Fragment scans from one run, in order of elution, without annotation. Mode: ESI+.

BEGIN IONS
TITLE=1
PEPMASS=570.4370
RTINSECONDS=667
278.1312 100
89.0598 91
371.2281 77
72.1015 68
133.0863 57
329.1674 56
250.1019 53
159.1125 48
477.7793 48
477.2681 46
157.0770 42
177.1166 31
440.8151 31
57.0717 28
END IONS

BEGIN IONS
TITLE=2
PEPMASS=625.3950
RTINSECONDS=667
389.1795 100
322.1795 66
544.5727 52
609.5099 52
135.0835 51
505.1922 50
299.0888 49
599.8174 47
621.3087 42
145.1191 37
390.1801 37
301.0762 36
584.3687 36
584.3182 34
END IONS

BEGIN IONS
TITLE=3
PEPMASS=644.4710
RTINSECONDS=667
133.0871 100
318.0128 51
213.2197 47
117.0897 43
273.1595 42
161.1187 34
131.0799 31
446.2267 31
315.2934 31
177.1108 29
89.0596 26
177.1179 25
301.2752 25
627.3467 24
END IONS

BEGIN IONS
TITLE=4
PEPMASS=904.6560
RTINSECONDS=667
904.6475 100
157.1195 29
157.1279 17
157.1369 16
854.7108 16
871.0864 16
115.0826 15
318.7079 13
175.1316 12
896.8964 12
834.0130 11
855.9961 10
483.3723 10
568.5339 9
END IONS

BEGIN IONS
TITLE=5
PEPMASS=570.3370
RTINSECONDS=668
570.3367 100
371.2343 83
514.7794 71
311.2976 63
185.1553 62
401.1571 62
562.4135 54
177.1158 52
137.0912 50
278.1343 49
530.2402 47
544.5975 47
177.1080 45
511.8085 45
END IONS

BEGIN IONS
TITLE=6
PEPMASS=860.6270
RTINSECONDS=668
860.6230 100
157.1238 87
783.8437 21
273.2086 18
819.4611 17
215.1667 16
99.0829 14
826.8884 9
842.5099 9
466.2271 9
707.5565 9
447.0990 8
778.9616 8
665.4185 8
END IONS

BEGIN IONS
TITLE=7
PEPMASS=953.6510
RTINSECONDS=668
953.6405 100
919.7772 8
873.0103 6
792.5576 5
736.0400 5
626.7247 5
791.4698 5
823.3975 4
465.1809 4
544.2268 4
655.2291 4
911.5180 3
635.3096 3
856.4931 3
END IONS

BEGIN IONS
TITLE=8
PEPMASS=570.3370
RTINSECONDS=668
435.0433 100
177.1199 90
185.1504 85
311.3039 58
221.1288 48
525.2956 42
225.1946 41
553.3284 40
186.1607 39
552.3354 37
527.3287 36
144.0852 35
361.2649 35
181.0520 34
END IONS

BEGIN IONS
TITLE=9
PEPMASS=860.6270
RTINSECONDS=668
157.1236 100
215.1636 91
860.6154 64
663.8282 50
157.1142 41
273.2370 32
175.1363 28
793.4219 28
397.2677 27
281.1939 26
344.3000 25
493.8857 24
626.7212 24
208.1379 23
END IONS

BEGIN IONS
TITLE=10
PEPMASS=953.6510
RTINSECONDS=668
953.6423 100
673.0647 12
874.1980 10
748.3945 7
466.2451 6
551.1255 6
930.9570 5
649.8817 5
674.8679 5
949.2020 5
322.2511 4
770.2149 4
675.7138 3
767.3583 3
END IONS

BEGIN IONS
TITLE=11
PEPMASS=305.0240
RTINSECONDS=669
259.2421 100
175.1533 59
117.0626 58
122.1085 55
160.1261 54
223.2052 54
126.0905 51
230.1014 51
288.2774 48
165.1212 46
262.1630 41
189.1551 39
91.0569 35
191.1151 35
END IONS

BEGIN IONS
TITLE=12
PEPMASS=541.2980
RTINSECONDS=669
373.1343 100
467.3094 73
441.8197 55
265.1405 44
502.3317 30
536.2707 29
182.0992 28
503.0204 26
309.1376 25
456.2759 25
137.0603 24
350.2368 24
123.0440 23
182.0520 23
END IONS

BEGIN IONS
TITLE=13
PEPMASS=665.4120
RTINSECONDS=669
619.4650 100
341.2046 96
332.2716 71
638.4294 53
413.1248 50
253.1892 47
606.4140 44
401.1121 43
460.3071 37
509.2776 37
651.3896 37
624.2375 36
524.4880 33
663.1096 32
END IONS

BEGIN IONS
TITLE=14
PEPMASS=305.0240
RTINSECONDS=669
122.0700 100
120.0501 44
83.0870 42
109.0982 42
84.0863 41
232.1793 41
248.0663 40
178.9696 36
69.0682 33
193.1109 33
293.3622 31
110.1012 30
189.1655 30
236.1503 29
END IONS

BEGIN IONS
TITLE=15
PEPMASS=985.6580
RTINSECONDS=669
899.1196 100
305.1424 89
838.7642 55
487.3381 54
500.2306 54
975.5248 54
549.2838 52
736.8797 45
924.8184 45
244.1604 43
307.0750 43
832.4136 43
866.5365 43
872.0607 43
END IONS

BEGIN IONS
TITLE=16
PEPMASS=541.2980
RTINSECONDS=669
373.1323 100
373.1226 50
467.3062 43
400.7252 38
501.2513 28
310.1321 25
500.3471 24
223.0898 22
265.1420 21
423.2547 18
501.3271 17
207.0683 17
253.7968 16
301.2804 16
END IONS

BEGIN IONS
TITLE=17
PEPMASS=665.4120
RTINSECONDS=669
665.4153 100
412.6597 9
255.2147 7
584.2777 6
298.2440 6
365.1221 6
175.1548 6
148.9527 5
244.0708 5
540.4505 5
570.2650 5
191.1036 5
642.4208 5
385.1845 5
END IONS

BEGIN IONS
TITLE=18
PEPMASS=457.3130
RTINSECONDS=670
440.3667 100
195.0886 72
411.3407 69
203.0697 53
215.0714 50
228.2114 47
256.1454 47
177.1274 44
248.1041 44
300.2058 44
400.2542 44
133.0791 42
191.1827 42
245.1817 42
END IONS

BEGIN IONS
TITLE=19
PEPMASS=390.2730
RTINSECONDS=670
290.2135 100
164.1059 28
97.1078 18
291.2164 17
372.2853 17
125.1033 16
220.2121 15
220.2011 13
126.1021 13
125.0976 12
164.1148 12
138.1283 12
248.7442 10
171.0974 10
END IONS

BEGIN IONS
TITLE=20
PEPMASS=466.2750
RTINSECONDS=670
385.1777 100
422.2247 7
224.9436 6
385.2635 4
423.2336 4
448.3873 3
87.0474 2
112.1143 2
216.1793 2
386.1808 2
365.8487 2
END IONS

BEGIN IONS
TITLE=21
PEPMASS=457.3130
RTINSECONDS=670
457.3090 100
439.2812 34
413.3227 34
422.1393 29
226.1203 27
254.1695 25
83.0867 25
366.2582 25
408.9909 25
97.0484 23
179.1137 20
101.0642 17
192.9550 17
339.2734 17
END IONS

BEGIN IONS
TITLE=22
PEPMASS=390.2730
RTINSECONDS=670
290.2119 100
164.1083 66
290.2226 42
291.2188 26
220.2069 16
97.1019 16
164.1188 15
138.1308 14
135.0815 13
107.0845 13
125.0953 12
125.1016 11
109.0997 10
372.2803 9
END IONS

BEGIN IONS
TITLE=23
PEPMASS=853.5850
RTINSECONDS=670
853.5851 100
496.8459 8
795.4205 8
563.3602 6
705.8530 5
458.8307 4
191.1148 4
820.0200 4
158.1275 4
654.4077 4
735.4656 3
492.2415 3
579.4275 3
774.5112 3
END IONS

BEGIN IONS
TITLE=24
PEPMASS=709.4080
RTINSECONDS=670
709.4163 100
354.1601 3
534.2195 3
561.4067 2
675.4347 2
607.3162 2
611.4116 2
675.2731 2
558.3633 2
690.4462 2
700.0059 2
317.8136 2
362.2249 2
399.1674 2
END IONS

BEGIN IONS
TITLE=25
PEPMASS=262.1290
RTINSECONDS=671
247.1385 100
232.1167 20
244.1667 16
115.0401 15
155.0790 15
248.1391 13
156.0851 9
79.0570 9
234.1217 8
246.1290 8
178.0491 7
178.1242 6
127.0371 6
164.1108 6
END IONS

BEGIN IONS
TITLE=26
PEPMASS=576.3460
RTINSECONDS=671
503.3064 100
219.0242 80
429.3111 74
117.0908 63
558.9062 62
215.1536 51
559.3458 51
169.9859 50
543.8420 49
401.1436 47
413.2994 47
541.3818 46
545.3639 46
313.6979 45
END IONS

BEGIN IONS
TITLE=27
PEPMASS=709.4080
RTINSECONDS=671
709.4098 100
352.2253 9
561.4507 8
491.9282 8
211.1053 7
385.1952 7
656.7569 7
237.1708 6
186.1230 6
296.1455 6
301.2112 6
668.3399 6
393.1797 5
436.1778 5
END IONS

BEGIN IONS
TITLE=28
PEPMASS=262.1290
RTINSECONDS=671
247.1351 100
91.0536 20
244.1503 19
232.1097 15
107.0762 14
164.1061 12
165.1151 11
246.1259 11
234.1308 10
97.0243 10
144.0625 10
145.0667 10
248.1021 9
248.1482 8
END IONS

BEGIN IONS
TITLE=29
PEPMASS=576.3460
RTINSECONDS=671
429.3131 100
429.3292 82
194.1064 40
405.3152 37
401.3120 34
430.3259 31
459.3638 27
385.1796 25
559.4086 23
485.2795 22
376.2102 22
558.3626 21
532.3391 20
559.8500 19
END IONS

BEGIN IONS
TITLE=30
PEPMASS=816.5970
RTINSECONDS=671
157.1227 100
816.6065 35
158.1313 14
99.0801 12
215.1778 11
215.1677 10
777.2701 9
115.0825 9
799.4754 9
469.3374 9
273.2027 8
699.3586 8
233.1737 8
737.5001 8
END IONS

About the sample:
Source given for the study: cover crops
Study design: Root exudates of about 19 cover crop species were profiled by untapped LC-MS/MS in data-dependent acquisition mode. Each species has about three replicates, alongside pooled QC and blank samples. The design supports comparing exudate profiles between species.
Preparation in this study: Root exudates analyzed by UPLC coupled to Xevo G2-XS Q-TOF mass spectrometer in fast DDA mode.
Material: root exudate
Study: CoverCrop RootExudates LCMS/MS DDA
MassIVE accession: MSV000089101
